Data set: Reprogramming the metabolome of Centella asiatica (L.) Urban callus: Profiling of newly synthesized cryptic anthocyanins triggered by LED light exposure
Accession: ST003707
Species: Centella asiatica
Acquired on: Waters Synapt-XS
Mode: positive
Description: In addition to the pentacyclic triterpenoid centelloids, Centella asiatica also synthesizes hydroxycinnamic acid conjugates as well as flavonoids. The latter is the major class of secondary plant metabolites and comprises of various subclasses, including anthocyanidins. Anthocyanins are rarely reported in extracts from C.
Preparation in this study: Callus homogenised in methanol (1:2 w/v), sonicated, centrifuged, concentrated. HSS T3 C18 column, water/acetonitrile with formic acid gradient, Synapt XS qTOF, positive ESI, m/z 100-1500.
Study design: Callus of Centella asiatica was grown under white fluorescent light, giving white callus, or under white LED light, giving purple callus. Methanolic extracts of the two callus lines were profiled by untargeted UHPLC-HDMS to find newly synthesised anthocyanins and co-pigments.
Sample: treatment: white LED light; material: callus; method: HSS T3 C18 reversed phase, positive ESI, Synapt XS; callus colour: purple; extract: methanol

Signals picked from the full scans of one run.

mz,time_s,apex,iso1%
710.536,903,2.3e2,41
319.254,903,2.2e2,-
281.273,903,2.2e2,-
226.118,903,2.0e2,-
357.291,903,2.0e2,-
199.196,904,2.1e2,-
360.335,904,1.8e2,-
199.200,904,2.8e2,-
224.151,904,2.1e2,-
360.343,904,1.8e2,-
319.249,904,2.4e2,-
335.249,904,2.1e2,-
297.265,904,2.0e2,-
174.142,904,3.2e2,-
206.157,904,1.9e2,-
194.134,905,2.6e2,-
158.168,905,2.1e2,-
207.144,905,3.2e2,-
709.542,905,5.8e2,-
301.098,905,3.4e2,-
267.293,906,1.9e2,-
289.201,906,1.9e2,-
558.448,906,1.9e2,-
187.143,906,5.2e2,-
427.368,906,2.9e2,-
396.282,906,2.6e2,-
404.374,907,4.3e2,30
448.404,907,3.8e2,-
280.115,907,2.8e2,-
217.126,907,2.7e2,-
355.313,907,2.6e2,-
230.162,907,4.0e2,-
492.429,907,2.7e2,-
427.361,907,2.4e2,-
731.512,907,2.0e2,-
514.421,907,3.8e2,-
731.524,907,2.2e2,-
355.322,908,2.2e2,-
687.558,908,2.1e2,-
435.383,908,2.3e2,-
590.412,908,2.3e2,-
217.125,908,2.1e2,-
677.960,908,2.7e2,74
224.150,908,2.1e2,-
658.433,909,2.1e2,-
565.399,909,1.9e2,-
658.421,909,3.0e2,-
675.982,909,1.9e2,-
655.947,909,4.7e2,33
655.936,909,4.6e2,-
636.407,909,3.8e2,45
653.475,909,3.2e2,-
636.431,909,3.1e2,-
207.144,909,2.9e2,-
653.461,909,2.8e2,86
677.943,909,2.3e2,40
360.279,909,2.2e2,-
710.541,909,2.8e2,-
592.371,909,2.3e2,-
297.267,909,1.9e2,-
631.455,910,4.6e2,62
631.951,910,3.7e2,-
498.411,910,2.8e2,-
658.922,910,2.5e2,-
267.291,910,2.4e2,-
622.936,910,2.0e2,-
522.408,910,1.8e2,-
614.887,910,3.0e2,-
614.909,910,2.4e2,-
588.433,910,1.8e2,-
345.278,910,4.2e2,36
543.390,910,3.9e2,-
590.913,910,3.1e2,-
634.950,910,1.8e2,-
609.434,911,5.0e2,101
614.394,911,4.4e2,-
581.388,911,2.2e2,-
283.285,911,2.0e2,-
570.366,911,5.8e2,75
546.865,911,3.0e2,-
579.413,911,2.2e2,-
731.517,911,1.9e2,48
543.916,911,2.4e2,-
319.254,911,2.2e2,-
534.877,911,2.1e2,102
543.892,911,5.3e2,46
570.356,911,5.1e2,-
242.306,911,3.7e2,-
1024.708,911,2.7e2,-
549.341,912,2.5e2,-
981.671,912,2.0e2,-
280.123,912,3.2e2,-
301.102,912,3.0e2,-
225.155,912,2.8e2,-
537.345,912,2.0e2,65
985.614,912,1.9e2,53
614.383,912,1.8e2,-
230.162,912,3.5e2,-
980.685,912,3.4e2,49
355.326,912,2.1e2,-
